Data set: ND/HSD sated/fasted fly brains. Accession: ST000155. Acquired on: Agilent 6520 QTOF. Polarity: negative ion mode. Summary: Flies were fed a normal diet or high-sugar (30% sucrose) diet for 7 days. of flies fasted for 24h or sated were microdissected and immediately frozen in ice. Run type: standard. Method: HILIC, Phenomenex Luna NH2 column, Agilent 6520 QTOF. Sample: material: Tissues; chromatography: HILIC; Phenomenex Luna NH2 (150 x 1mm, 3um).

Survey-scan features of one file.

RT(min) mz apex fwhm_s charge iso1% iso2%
35.65 262.070 5.1e2 14 - - -
35.66 150.937 1.1e3 13 - - -
35.66 274.879 9.9e2 22 - - -
35.66 233.045 6.6e2 15 - - -
35.66 330.986 6.4e2 5 - - -
35.66 338.900 6.1e2 8 - - -
35.68 325.020 9.1e2 24 - - -
35.68 275.108 6.0e2 40 - - -
35.70 366.886 1.1e3 64 - - -
35.70 114.925 7.3e2 21 - - -
35.71 116.963 8.0e2 11 - - -
35.71 256.236 7.2e2 34 - - -
35.71 116.999 5.0e2 8 - - -
35.73 174.062 6.8e2 13 - - -
35.73 881.024 5.9e2 85 - - -
35.73 195.031 5.0e2 7 - - -
35.73 390.811 5.0e2 21 - - -
35.75 330.991 6.2e2 13 - - -
35.75 417.068 5.8e2 18 - - -
35.76 186.972 1.2e3 8 - - -
35.76 311.901 7.5e2 28 - - -
35.76 327.012 6.0e2 29 - - -
35.76 388.815 4.9e2 38 - - -
35.78 312.902 8.8e2 50 - - -
35.78 199.167 6.1e2 7 - - -
35.78 173.077 5.2e2 17 - - -
35.80 268.900 5.7e2 13 - - -
35.80 605.993 5.6e2 13 - - -
35.83 177.041 1.2e3 80 - - -
35.83 261.059 9.4e2 33 - - -
35.85 271.082 6.9e2 19 - - -
35.86 227.201 7.4e2 71 - - -
35.86 272.882 5.8e2 9 - - -
35.86 161.029 5.8e2 6 - - -
35.88 174.056 8.3e2 10 - - -
35.88 706.994 7.2e2 60 - - -
35.90 209.067 9.2e2 24 - - -
35.90 205.161 5.5e2 8 - - -
35.90 241.216 5.3e2 8 - - -
35.91 150.936 8.9e2 27 - - -
35.91 354.853 7.4e2 36 - - -
35.93 289.909 6.2e2 21 - - -
35.95 442.863 6.8e2 22 - - -
35.95 534.807 5.1e2 8 - - -
35.96 274.878 8.4e2 6 - - -
35.96 117.001 5.2e2 18 - - -
35.96 1062.018 5.1e2 34 - - -
35.98 794.008 6.4e2 51 - - -
35.98 412.823 5.8e2 20 - - -
36.00 312.982 6.4e2 12 - - -
36.01 233.046 7.3e2 9 - - -
36.01 211.927 5.0e2 14 - - -
36.01 327.007 4.9e2 10 - - -
36.05 339.031 7.0e2 22 - - -
36.05 325.020 6.7e2 18 - - -
36.05 152.929 5.1e2 17 - - -
36.11 256.234 9.2e2 15 - - -
36.13 209.934 8.1e2 42 - - -
36.13 196.903 7.4e2 11 - - -
36.13 195.035 6.1e2 8 - - -
36.13 290.906 4.8e2 23 - - -
36.15 137.936 6.7e2 18 - - -
36.15 968.998 6.6e2 86 - - -
36.16 263.047 6.3e2 11 - - -
36.16 129.091 6.0e2 31 - - -
36.23 417.074 5.8e2 30 - - -
36.26 177.043 1.1e3 17 - - -
36.26 338.899 6.4e2 12 - - -
36.26 185.155 6.0e2 11 - - -
36.26 138.936 5.2e2 32 - - -
36.30 139.006 7.8e2 31 - - -
36.31 807.992 8.3e2 20 - - -
36.33 194.905 1.2e3 34 - - -
36.33 366.887 1.1e3 20 - - -
36.33 194.935 8.9e2 31 - - -
36.33 281.249 6.6e2 26 - - -
36.33 174.057 6.2e2 7 - - -
36.33 209.937 5.7e2 10 - - -
36.33 225.077 5.3e2 21 - - -
36.33 442.868 5.0e2 17 - - -
36.33 1003.922 5.0e2 18 - - -
36.35 94.981 7.7e2 15 - - -
36.35 152.932 7.1e2 30 - - -
36.35 365.886 5.9e2 16 - - -
36.35 211.926 5.1e2 10 - - -
36.36 214.914 9.4e2 44 - - -
36.36 275.106 6.7e2 15 - - -
36.36 212.074 6.6e2 29 - - -
36.36 199.168 6.3e2 34 - - -
36.36 212.919 5.9e2 8 - - -
36.38 289.909 6.6e2 11 - - -
36.38 397.858 5.5e2 14 - - -
36.40 227.202 7.5e2 40 - - -
36.41 969.004 8.1e2 7 - - -
36.48 256.234 6.0e2 15 - - -
36.50 881.030 5.4e2 18 - - -
36.50 423.089 5.0e2 15 - - -
36.51 1031.981 8.8e2 37 - - -
36.51 312.903 7.6e2 52 - - -
36.53 194.906 8.6e2 13 - - -
